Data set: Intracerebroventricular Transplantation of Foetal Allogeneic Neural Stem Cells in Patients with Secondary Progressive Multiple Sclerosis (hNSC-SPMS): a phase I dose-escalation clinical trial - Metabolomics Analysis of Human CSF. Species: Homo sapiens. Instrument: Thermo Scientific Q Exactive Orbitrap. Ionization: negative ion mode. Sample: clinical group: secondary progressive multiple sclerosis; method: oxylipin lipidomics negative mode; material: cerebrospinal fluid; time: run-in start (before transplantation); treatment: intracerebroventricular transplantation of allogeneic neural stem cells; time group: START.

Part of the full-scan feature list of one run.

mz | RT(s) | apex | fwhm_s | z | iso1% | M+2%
306.9899 | 35 | 9.1e4 | 1 | - | - | -
285.0078 | 35 | 7.9e4 | 2 | - | - | -
360.9617 | 35 | 7.4e4 | 1 | - | - | -
338.9796 | 35 | 6.5e4 | 1 | - | - | -
192.9281 | 35 | 6.3e4 | 3 | - | - | -
173.0298 | 35 | 5.4e4 | 4 | - | - | -
727.8796 | 35 | 3.8e4 | 2 | - | - | -
154.0975 | 35 | 3.6e4 | 2 | - | - | -
164.9561 | 35 | 3.3e4 | 1 | - | - | -
748.8708 | 35 | 2.4e5 | 2 | - | - | -
258.9158 | 35 | 1.8e5 | 2 | - | - | -
365.8880 | 35 | 1.8e5 | 2 | - | - | -
329.9016 | 35 | 1.5e5 | 2 | - | - | -
406.9670 | 35 | 1.3e5 | 2 | - | - | -
297.9006 | 35 | 1.2e5 | 2 | - | - | -
501.8629 | 35 | 8.9e4 | 2 | - | - | -
433.8751 | 35 | 8.8e4 | 2 | - | - | -
114.9350 | 35 | 8.5e4 | 3 | - | - | -
261.9141 | 35 | 8.4e4 | 2 | - | - | -
196.9712 | 35 | 8.0e4 | 2 | - | - | -
420.9830 | 35 | 7.5e4 | 2 | - | - | -
428.9484 | 35 | 5.9e4 | 1 | - | - | -
514.8910 | 35 | 5.1e4 | 2 | - | - | -
176.0921 | 35 | 4.7e4 | 12 | - | - | -
446.9040 | 35 | 3.9e4 | 1 | - | - | -
231.1246 | 35 | 3.1e4 | 2 | - | - | -
397.8887 | 36 | 3.2e5 | 2 | - | - | -
326.9033 | 36 | 2.9e5 | 2 | - | - | -
171.0265 | 36 | 2.8e5 | 3 | - | - | -
360.9740 | 36 | 2.2e5 | 3 | - | - | -
462.8780 | 36 | 1.4e5 | 2 | - | - | -
307.0024 | 36 | 1.4e5 | 2 | - | - | -
598.8529 | 36 | 1.1e5 | 2 | - | - | -
530.8654 | 36 | 1.0e5 | 2 | - | - | -
666.8405 | 36 | 1.0e5 | 2 | - | - | -
734.8282 | 36 | 8.7e4 | 2 | - | - | -
328.9038 | 36 | 8.5e4 | 2 | - | - | -
582.8770 | 36 | 8.3e4 | 2 | - | - | -
398.8859 | 36 | 6.9e4 | 2 | - | - | -
465.8761 | 36 | 6.8e4 | 2 | - | - | -
650.8652 | 36 | 6.6e4 | 2 | - | - | -
601.8511 | 36 | 6.6e4 | 2 | - | - | -
239.0146 | 36 | 6.0e4 | 2 | - | - | -
378.9162 | 36 | 5.9e4 | 2 | - | - | -
171.0014 | 36 | 5.7e4 | 2 | - | - | -
464.8786 | 36 | 5.6e4 | 1 | - | - | -
600.8540 | 36 | 5.2e4 | 2 | - | - | -
737.8274 | 36 | 4.9e4 | 1 | - | - | -
154.9951 | 36 | 4.2e4 | 2 | - | - | -
290.9713 | 36 | 4.0e4 | 2 | - | - | -
224.0314 | 36 | 1.1e5 | 2 | - | - | -
768.8999 | 36 | 1.0e5 | 2 | - | - | -
786.8408 | 36 | 7.3e4 | 2 | - | - | -
129.9745 | 36 | 5.9e4 | 2 | - | - | -
669.8391 | 36 | 5.4e4 | 2 | - | - | -
533.8640 | 36 | 4.0e4 | 1 | - | - | -
292.9868 | 36 | 2.3e5 | 3 | - | - | -
632.9253 | 36 | 1.7e5 | 2 | - | - | -
747.8691 | 36 | 1.7e5 | 1 | - | - | -
578.9532 | 36 | 1.2e5 | 2 | - | - | -
688.9982 | 36 | 1.1e5 | 2 | - | - | -
782.3638 | 36 | 7.9e4 | 1 | 2 | 96 | -
304.9480 | 36 | 7.7e4 | 2 | - | - | -
445.0541 | 36 | 6.5e4 | 2 | - | - | -
736.8288 | 36 | 5.5e4 | 1 | - | - | -
781.8630 | 37 | 2.2e5 | 1 | 1 | 35 | -
428.9614 | 37 | 2.0e5 | 2 | - | - | -
793.3620 | 37 | 1.9e5 | 1 | - | - | -
496.9502 | 37 | 1.9e5 | 2 | - | - | -
759.3683 | 37 | 1.7e5 | 1 | - | - | -
564.9373 | 37 | 1.7e5 | 2 | - | - | -
213.0849 | 37 | 1.6e5 | 2 | - | - | -
417.0480 | 37 | 1.4e5 | 2 | - | - | -
621.0104 | 37 | 1.4e5 | 2 | - | - | -
700.9124 | 37 | 1.3e5 | 2 | - | - | -
173.1035 | 37 | 1.2e5 | 4 | - | - | -
553.0235 | 37 | 9.8e4 | 2 | - | - | -
717.0041 | 37 | 9.2e4 | 2 | - | - | -
756.9848 | 37 | 7.3e4 | 1 | - | - | -
581.0290 | 37 | 6.3e4 | 1 | - | - | -
222.0491 | 37 | 5.9e4 | 2 | - | - | -
748.3707 | 37 | 5.5e4 | 1 | - | - | -
716.8417 | 37 | 2.5e5 | 1 | - | - | -
784.8290 | 37 | 2.3e5 | 1 | - | - | -
274.8959 | 37 | 3.1e5 | 1 | - | - | -
282.9579 | 37 | 2.8e5 | 1 | - | - | -
302.8467 | 37 | 2.6e5 | 1 | - | - | -
362.8022 | 37 | 1.5e5 | 1 | - | - | -
164.9466 | 37 | 1.4e5 | 1 | - | - | -
224.9989 | 37 | 1.4e5 | 3 | - | - | -
292.8180 | 38 | 3.2e5 | 2 | - | - | -
294.8147 | 38 | 3.0e5 | 3 | - | - | -
716.6240 | 38 | 2.8e5 | 1 | - | - | -
476.7569 | 38 | 2.6e5 | 2 | - | - | -
400.8720 | 38 | 2.6e5 | 2 | - | - | -
342.9134 | 38 | 2.5e5 | 1 | - | - | -
660.6622 | 38 | 2.5e5 | 1 | - | - | -
398.8749 | 38 | 2.5e5 | 1 | - | - | -
714.6276 | 38 | 2.4e5 | 1 | - | - | -
654.6716 | 38 | 2.4e5 | 1 | - | - | -
266.8640 | 38 | 2.3e5 | 4 | - | - | -
334.8822 | 38 | 2.2e5 | 3 | - | - | -
332.8545 | 38 | 2.1e5 | 1 | - | - | -
352.7734 | 38 | 2.0e5 | 4 | - | - | -
726.6491 | 38 | 2.0e5 | 4 | - | - | -
274.9262 | 38 | 1.9e5 | 3 | - | - | -
214.9699 | 38 | 1.7e5 | 2 | - | - | -
292.8527 | 38 | 1.6e5 | 1 | - | - | -
360.8053 | 38 | 1.6e5 | 2 | - | - | -
350.7764 | 38 | 1.5e5 | 2 | - | - | -
154.9177 | 38 | 1.4e5 | 2 | - | - | -
410.7323 | 38 | 1.3e5 | 3 | - | - | -
213.0487 | 38 | 2.9e5 | 2 | - | - | -
704.5986 | 38 | 2.5e5 | 1 | - | - | -
408.7698 | 38 | 2.5e5 | 2 | - | - | -
708.5922 | 38 | 2.4e5 | 2 | - | - | -
634.6129 | 38 | 2.0e5 | 7 | - | - | -
644.6426 | 38 | 1.9e5 | 2 | - | - | -
262.9301 | 38 | 1.9e5 | 2 | - | - | -
206.9078 | 38 | 1.7e5 | 7 | - | - | -
764.5544 | 38 | 1.7e5 | 1 | - | - | -
208.9048 | 38 | 1.6e5 | 2 | - | - | -
458.8307 | 38 | 1.5e5 | 1 | - | - | -
766.5511 | 38 | 1.5e5 | 1 | - | - | -
574.7483 | 38 | 1.5e5 | 2 | - | - | -
634.7039 | 38 | 1.3e5 | 1 | - | - | -
652.6299 | 38 | 1.3e5 | 1 | - | - | -
632.7061 | 38 | 1.3e5 | 2 | - | - | -
156.9982 | 38 | 3.2e5 | 3 | - | - | -
203.0040 | 38 | 3.1e5 | 3 | - | - | -
526.6838 | 38 | 2.5e5 | 7 | - | - | -
642.6007 | 38 | 2.4e5 | 7 | - | - | -
756.5223 | 38 | 2.4e5 | 7 | - | - | -
700.5596 | 38 | 2.3e5 | 2 | - | - | -
596.6224 | 38 | 2.2e5 | 7 | - | - | -
154.0611 | 38 | 2.2e5 | 16 | - | - | -
754.5250 | 38 | 2.1e5 | 7 | - | - | -
260.9634 | 38 | 2.0e5 | 6 | - | - | -
264.8669 | 38 | 1.9e5 | 7 | - | - | -
324.8227 | 38 | 1.8e5 | 4 | - | - | -
594.6248 | 38 | 1.8e5 | 7 | - | - | -
662.5724 | 38 | 1.8e5 | 2 | - | - | -
468.7254 | 38 | 1.6e5 | 2 | - | - | -
120.9535 | 38 | 1.6e5 | 4 | - | - | -
538.6622 | 38 | 1.6e5 | 3 | - | - | -
480.7039 | 38 | 1.5e5 | 3 | - | - | -
478.7072 | 38 | 1.5e5 | 7 | - | - | -
598.6203 | 38 | 1.4e5 | 2 | - | - | -
663.5713 | 38 | 1.3e5 | 1 | - | - | -
294.8035 | 39 | 2.5e5 | 7 | - | - | -
536.6664 | 39 | 1.2e5 | 3 | - | - | -
597.5804 | 39 | 1.8e5 | 3 | - | - | -
649.1267 | 39 | 1.7e5 | 7 | - | - | -
651.5458 | 39 | 1.6e5 | 5 | - | - | -
627.5801 | 39 | 1.5e5 | 5 | - | - | -
634.5689 | 39 | 3.0e5 | 5 | - | - | -
654.5406 | 39 | 3.0e5 | 4 | - | - | -
720.1499 | 39 | 2.4e5 | 6 | - | - | -
658.5560 | 39 | 2.3e5 | 6 | - | - | -
550.7717 | 39 | 2.1e5 | 6 | - | - | -
110.9246 | 39 | 2.0e5 | 5 | - | - | -
575.1065 | 39 | 1.7e5 | 8 | - | - | -
185.9806 | 39 | 1.3e5 | 3 | - | - | -
492.8134 | 40 | 2.9e5 | 4 | - | - | -
670.6842 | 40 | 2.7e5 | 7 | - | - | -
292.8067 | 40 | 2.5e5 | 7 | - | - | -
629.5770 | 40 | 2.4e5 | 6 | - | - | -
256.8352 | 40 | 2.3e5 | 5 | - | - | -
593.5864 | 40 | 2.1e5 | 5 | - | - | -
644.5537 | 40 | 2.1e5 | 5 | - | - | -
262.9760 | 40 | 1.9e5 | 6 | - | - | -
466.6816 | 40 | 1.9e5 | 6 | - | - | -
304.7650 | 40 | 1.7e5 | 3 | - | - | -
770.4601 | 40 | 1.7e5 | 3 | - | - | -
412.7177 | 40 | 1.6e5 | 3 | - | - | -
532.6290 | 40 | 1.5e5 | 3 | - | - | -
636.5665 | 40 | 1.2e5 | 2 | - | - | -
682.5440 | 40 | 1.1e5 | 3 | - | - | -
320.9346 | 40 | 3.2e5 | 7 | - | - | -
765.4433 | 40 | 3.2e5 | 5 | - | - | -
472.6728 | 40 | 3.0e5 | 5 | - | - | -
139.9205 | 40 | 2.7e5 | 5 | - | - | -
721.1476 | 40 | 2.5e5 | 7 | 1 | 60 | -
596.5821 | 40 | 2.5e5 | 5 | - | - | -
556.7631 | 40 | 2.3e5 | 5 | - | - | -
681.5239 | 40 | 1.9e5 | 4 | - | - | -
771.4580 | 40 | 1.8e5 | 3 | - | - | -
296.8007 | 40 | 1.6e5 | 7 | - | - | -
112.9217 | 40 | 1.6e5 | 4 | - | - | -
687.5363 | 40 | 1.6e5 | 6 | - | - | -
600.5972 | 40 | 1.6e5 | 3 | - | - | -
322.9319 | 40 | 1.4e5 | 3 | - | - | -
688.4885 | 40 | 1.4e5 | 3 | - | - | -
561.5888 | 40 | 1.3e5 | 2 | - | - | -
732.4701 | 40 | 3.3e5 | 5 | - | - | -
588.5716 | 40 | 2.9e5 | 5 | - | - | -
260.9792 | 40 | 2.8e5 | 7 | - | - | -
622.5659 | 40 | 2.7e5 | 4 | - | - | -
594.5848 | 40 | 2.7e5 | 5 | - | - | -
767.4380 | 40 | 2.6e5 | 4 | - | - | -
